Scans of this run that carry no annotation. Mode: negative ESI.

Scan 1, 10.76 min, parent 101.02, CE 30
MAJOR | 59.013 61.988 73.029
MINOR | 57.034 81.986

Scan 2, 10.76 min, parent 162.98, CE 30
MAJOR | 118.993

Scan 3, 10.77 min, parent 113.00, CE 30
MAJOR | 68.995
MINOR | 84.990

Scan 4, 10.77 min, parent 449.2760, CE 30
MAJOR | 141.963 329.235
MINOR | 59.054 108.957 166.067 396.280

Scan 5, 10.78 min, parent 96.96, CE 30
MAJOR | 78.958 96.960

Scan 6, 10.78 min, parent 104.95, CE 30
MAJOR | 54.165 75.466 76.958

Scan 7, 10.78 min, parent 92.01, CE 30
MAJOR | 65.014
MINOR | 57.936 63.005

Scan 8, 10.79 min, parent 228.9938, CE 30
MAJOR | 112.986 182.989
MINOR | 68.995 132.992

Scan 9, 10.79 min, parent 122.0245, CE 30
MAJOR | 94.980 95.013 122.025
MINOR | 94.030 116.890

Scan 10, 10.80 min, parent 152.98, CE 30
MAJOR | 108.989
MINOR | 64.998 68.995 152.978

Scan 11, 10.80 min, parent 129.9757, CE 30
MAJOR | 61.988
MINOR | 84.985

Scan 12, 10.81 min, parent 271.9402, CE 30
MAJOR | 78.958 111.020
MINOR | 50.795 68.915 78.324 99.177

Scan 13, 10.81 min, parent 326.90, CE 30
MAJOR | 102.948 146.939
MINOR | 190.928

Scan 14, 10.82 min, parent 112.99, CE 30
MAJOR | 68.995
MINOR | 84.990

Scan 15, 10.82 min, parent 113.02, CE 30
MAJOR | 68.995
MINOR | 84.990

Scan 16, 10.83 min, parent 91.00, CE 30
MAJOR | 51.466 55.612 80.222 88.185

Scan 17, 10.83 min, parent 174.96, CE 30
MAJOR | 146.961
MINOR | 118.966 174.956

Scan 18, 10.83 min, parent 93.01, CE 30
MAJOR | 62.028 65.014

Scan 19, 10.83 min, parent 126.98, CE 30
MAJOR | 82.989
MINOR | 82.950 98.984 126.979

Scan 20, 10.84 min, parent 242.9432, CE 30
MAJOR | 146.961 174.956

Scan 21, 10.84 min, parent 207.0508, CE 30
MAJOR | 73.029 161.045
MINOR | 59.013 71.013 85.029 89.024 101.024 131.035 133.051

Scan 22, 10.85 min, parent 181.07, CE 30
MAJOR | 112.985
MINOR | 68.995 86.986 136.983 181.072

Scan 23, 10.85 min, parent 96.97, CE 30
MAJOR | 78.958
MINOR | 96.969

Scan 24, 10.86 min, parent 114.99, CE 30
MAJOR | 68.995 69.998
MINOR | 59.152 59.569 75.370

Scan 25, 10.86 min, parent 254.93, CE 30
MAJOR | 78.958 186.941
MINOR | 92.104 100.880 112.985

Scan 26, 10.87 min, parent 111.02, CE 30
MAJOR | 59.013 111.020
MINOR | 66.994 83.014 84.005 85.104

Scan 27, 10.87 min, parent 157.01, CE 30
MAJOR | 89.024

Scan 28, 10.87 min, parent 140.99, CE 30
MAJOR | 72.992
MINOR | 85.029 95.014 123.009

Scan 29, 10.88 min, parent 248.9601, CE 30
MAJOR | 112.986
MINOR | 154.973

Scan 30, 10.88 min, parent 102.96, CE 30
MAJOR | 59.013 74.961
MINOR | 61.988 85.039 95.088

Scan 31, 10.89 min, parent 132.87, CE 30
MAJOR | 132.868
MINOR | 54.898 68.995 70.088 71.013 96.969 115.004 118.897

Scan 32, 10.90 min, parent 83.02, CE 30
MAJOR | 75.232

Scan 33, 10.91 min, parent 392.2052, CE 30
MAJOR | 130.088 324.218
MINOR | 325.221

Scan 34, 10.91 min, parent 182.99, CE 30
MAJOR | 68.995 112.986

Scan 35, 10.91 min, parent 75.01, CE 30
MAJOR | 75.008
MINOR | 72.313 72.992

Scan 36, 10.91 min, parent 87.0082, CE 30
MAJOR | 87.008
MINOR | 59.010 66.977 76.254 85.167

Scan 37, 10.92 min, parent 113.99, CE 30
MAJOR | 68.995
MINOR | 84.990

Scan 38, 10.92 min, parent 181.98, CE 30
MAJOR | 112.985
MINOR | 68.995 86.986

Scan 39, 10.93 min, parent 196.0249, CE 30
MAJOR | 112.986 130.992 181.002 196.024
MINOR | 68.995 121.874 126.980 128.035 135.009 152.905

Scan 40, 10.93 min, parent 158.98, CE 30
MAJOR | 102.988 130.984
MINOR | 131.984

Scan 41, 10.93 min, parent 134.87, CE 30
MAJOR | 107.037

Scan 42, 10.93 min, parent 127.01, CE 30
MAJOR | 82.989
MINOR | 55.018 83.013 98.984

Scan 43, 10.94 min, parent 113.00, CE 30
MAJOR | 68.995
MINOR | 84.990

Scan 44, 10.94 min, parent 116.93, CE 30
MAJOR | 116.928
MINOR | 59.013 73.029 75.008 99.009 99.926 106.104

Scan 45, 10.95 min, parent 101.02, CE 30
MAJOR | 61.988 73.029
MINOR | 53.081 59.013

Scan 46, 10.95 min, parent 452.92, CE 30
MAJOR | 112.986

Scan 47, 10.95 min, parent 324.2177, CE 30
MAJOR | 130.088
MINOR | 324.217

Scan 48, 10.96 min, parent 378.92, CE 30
MAJOR | 174.956
MINOR | 146.961

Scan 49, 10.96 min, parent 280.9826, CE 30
MAJOR | 280.983
MINOR | 56.558 61.529 78.232 89.260 130.993 223.569

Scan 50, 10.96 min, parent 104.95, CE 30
MAJOR | 104.953

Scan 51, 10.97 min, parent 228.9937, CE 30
MAJOR | 112.986 182.989
MINOR | 68.995 132.992

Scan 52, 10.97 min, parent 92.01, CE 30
MAJOR | 65.014
MINOR | 55.036 63.005 81.082

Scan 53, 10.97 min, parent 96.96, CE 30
MAJOR | 78.958 96.960

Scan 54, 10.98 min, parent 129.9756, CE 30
MAJOR | 61.988
MINOR | 84.985

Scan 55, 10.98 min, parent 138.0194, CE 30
MAJOR | 63.005 93.034 111.009 138.020
MINOR | 61.981 91.000 95.014 95.024 101.079 120.917

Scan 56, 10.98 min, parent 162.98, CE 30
MAJOR | 118.993
MINOR | 94.995

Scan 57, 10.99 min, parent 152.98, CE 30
MAJOR | 108.989
MINOR | 64.998 109.029 112.986 152.978

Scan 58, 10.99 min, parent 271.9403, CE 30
MAJOR | 78.958 111.020 214.224
MINOR | 131.018 131.028

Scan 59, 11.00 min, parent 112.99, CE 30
MAJOR | 68.995
MINOR | 84.990

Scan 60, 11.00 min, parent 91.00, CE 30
MAJOR | 75.844

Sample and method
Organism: Zea mays
Mass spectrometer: Thermo Q Exactive Orbitrap
Sample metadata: time: 16 days after pollination; material: Maize kernel; method: negative mode; treatment: control temperature (normal day / normal night); chromatography: Reversed phase; ACE Excel 2 C18-PFP (100 x 2.1mm, 2um)
Title: 2014 Biotron Experiment Metabolites
